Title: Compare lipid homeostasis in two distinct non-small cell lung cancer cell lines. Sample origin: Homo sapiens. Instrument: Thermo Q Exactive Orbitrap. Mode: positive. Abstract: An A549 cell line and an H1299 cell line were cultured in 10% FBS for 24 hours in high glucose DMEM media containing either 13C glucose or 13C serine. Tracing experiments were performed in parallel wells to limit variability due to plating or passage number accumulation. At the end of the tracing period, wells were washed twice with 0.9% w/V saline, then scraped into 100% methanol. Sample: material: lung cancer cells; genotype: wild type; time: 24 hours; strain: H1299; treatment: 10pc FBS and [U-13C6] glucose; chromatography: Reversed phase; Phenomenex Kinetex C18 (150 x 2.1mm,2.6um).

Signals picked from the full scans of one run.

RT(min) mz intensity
13.84 820.6366 3.6e6
13.84 1536.1020 3.4e6
13.85 839.6270 1.8e7
13.85 847.6538 7.1e6
13.85 846.6505 5.5e6
13.85 738.5439 5.4e6
13.85 726.6016 4.4e6
13.86 718.5752 1.7e7
13.86 728.6083 5.9e6
13.86 844.6436 4.1e6
13.86 860.6173 3.3e6
13.87 842.6370 6.7e6
13.87 770.6057 3.6e6
13.88 537.5357 6.9e6
13.92 733.6348 1.1e7
13.92 729.6220 6.4e6
13.92 743.6681 5.9e6
13.92 550.6289 3.2e6
13.93 720.5911 2.4e7
13.93 723.6011 1.2e7
13.93 731.6283 9.5e6
13.93 737.6478 7.0e6
13.93 730.6252 5.9e6
13.93 741.6615 5.2e6
13.93 738.6249 5.1e6
13.93 747.6814 3.6e6
13.93 797.5802 3.1e6
13.94 836.6171 2.8e7
13.94 732.6317 7.2e6
13.94 783.6317 3.3e6
13.95 737.5860 3.2e7
13.95 815.6271 1.8e7
13.95 732.5547 1.5e7
13.95 794.5702 1.4e7
13.95 814.6239 1.3e7
13.95 757.7083 9.8e6
13.95 787.6435 6.9e6
13.95 785.6384 5.7e6
13.95 784.6345 5.0e6
13.95 791.6569 3.9e6
13.95 728.6190 3.2e6
13.95 779.6328 8.9e7
13.95 774.6019 5.1e7
13.95 777.6117 2.3e7
13.95 864.6394 1.2e7
13.95 786.6395 5.2e6
13.95 820.5854 3.8e6
13.96 747.6004 4.8e6
13.96 754.6238 3.3e6
13.97 865.6428 1.8e7
13.98 702.5439 2.7e7
13.98 862.6329 2.1e7
13.98 575.5409 5.2e6
13.98 705.5537 4.7e6
13.99 744.5911 6.2e7
13.99 540.5038 8.7e6
14.00 829.6485 3.1e7
14.00 684.2035 1.4e7
14.01 755.5699 8.4e6
14.01 754.5663 5.1e6
14.04 764.6404 9.3e6
14.04 769.6838 4.7e6
14.04 773.6969 3.4e6
14.05 759.6504 2.7e7
14.05 757.6436 2.3e7
14.05 763.6635 1.3e7
14.05 756.6387 1.3e7
14.05 753.6305 7.3e6
14.05 767.6768 4.2e6
14.06 746.6067 7.8e7
14.06 749.6168 4.8e7
14.06 800.6173 2.6e7
14.06 770.5706 2.5e7
14.06 803.6273 1.8e7
14.06 755.6370 1.4e7
14.06 754.6338 7.9e6
14.09 776.5597 3.4e7
14.09 779.5695 1.1e7
14.09 728.5598 7.7e6
14.09 663.4544 1.1e8
14.09 812.6171 4.0e7
14.09 818.6065 7.1e6
14.09 680.4808 6.2e6
14.09 824.6571 3.2e6
14.10 770.6062 1.4e7
14.11 794.5709 7.6e6
14.11 1134.7895 4.7e6
14.16 752.5602 7.9e7
14.16 794.7101 2.9e7
14.16 755.5700 1.3e7
14.16 775.6452 7.5e6
14.16 774.6433 6.6e6
14.16 783.6733 3.2e6
14.16 773.6384 5.8e6
14.16 771.6313 5.0e6
14.16 774.5420 3.6e6
14.17 762.6017 2.7e7
14.17 794.6069 2.1e7
14.17 765.6121 1.3e7
14.17 779.6582 6.2e6
14.17 780.5822 4.0e6
14.17 770.6275 3.5e6
14.18 778.5756 1.7e7
14.18 599.6109 1.1e7
14.18 781.5858 6.0e6
14.19 772.6216 1.4e7
14.19 581.6002 1.2e7
14.19 775.6320 5.8e6
14.19 823.6320 4.6e6
14.20 820.6222 1.2e7
14.21 838.6327 1.7e7
14.21 841.6429 1.0e7
14.21 851.6761 4.7e6
14.21 850.6727 3.2e6
14.22 849.6694 3.5e6
14.25 796.6223 1.1e7
14.25 756.6033 6.8e6
14.25 799.6329 5.6e6
14.25 754.5963 5.1e6
14.25 755.5995 4.0e6
14.26 746.5703 1.7e8
14.26 760.6164 5.5e6
14.26 605.5508 4.4e6
14.26 752.5890 4.3e6
14.27 811.6932 5.7e6
14.27 833.6744 4.3e6
14.27 824.6440 3.9e6
14.27 839.6941 3.8e6
14.28 801.6598 4.6e7
14.28 800.6565 4.6e7
14.28 803.6665 4.3e7
14.28 799.6530 3.8e7
14.28 796.6431 2.6e7
14.28 797.6464 2.4e7
14.28 807.6797 1.6e7
14.28 825.6473 8.5e6
14.28 822.6377 7.4e6
14.28 813.7000 5.9e6
14.28 835.6811 5.4e6
14.28 812.6967 5.4e6
14.28 817.7136 4.1e6
14.29 791.6269 1.0e8
14.29 802.6632 4.1e7
14.29 788.6176 2.9e8
14.29 798.6500 3.9e7
14.29 796.5858 1.6e7
14.30 810.5982 7.6e6
14.32 811.6696 8.5e6
14.35 772.5864 8.2e6
14.36 869.6653 5.0e6
14.36 868.6620 4.8e6
14.37 984.7764 3.4e6
14.38 827.6758 1.1e7
14.38 828.6793 1.0e7
14.38 972.7362 7.4e6
14.39 817.6430 4.5e7
14.39 829.6826 1.1e7
14.39 826.6725 1.0e7
14.39 825.6694 7.9e6
14.40 814.6333 7.3e7
14.40 824.6659 8.5e6
14.40 833.6959 5.4e6
14.41 754.5757 5.9e6
14.41 836.6148 3.6e6
14.45 613.5512 3.5e6
14.47 822.6020 5.6e6
14.51 864.6491 1.2e7
14.51 867.6588 7.4e6
14.51 799.6701 4.0e6
14.54 758.2228 9.1e6
14.55 780.5912 1.5e7
14.55 783.6011 3.5e6
14.58 893.6746 3.2e6
14.59 822.6382 5.5e6
14.59 890.6647 3.8e6
14.60 565.5673 2.4e7
14.63 730.5755 1.3e7
14.63 751.6323 6.5e6
14.64 748.6223 1.5e7
14.64 802.6330 5.5e6
14.64 761.6659 4.5e6
14.64 759.6593 3.8e6
14.65 603.5723 2.0e7
14.67 568.5350 2.2e7
14.67 608.5275 3.2e6
14.68 772.6225 1.6e7
14.68 1136.8050 6.6e6
14.70 824.6535 7.6e6
14.70 827.6634 5.7e6
14.70 837.6970 3.2e6
14.76 816.6994 9.3e6
14.76 820.7161 8.6e6
14.76 818.7059 8.1e6
14.76 810.6829 6.2e6
14.76 822.7230 5.9e6
14.76 830.7493 4.5e6
14.76 828.7391 4.1e6
14.76 832.7561 3.5e6
14.77 774.6380 1.3e7
14.77 777.6483 5.8e6
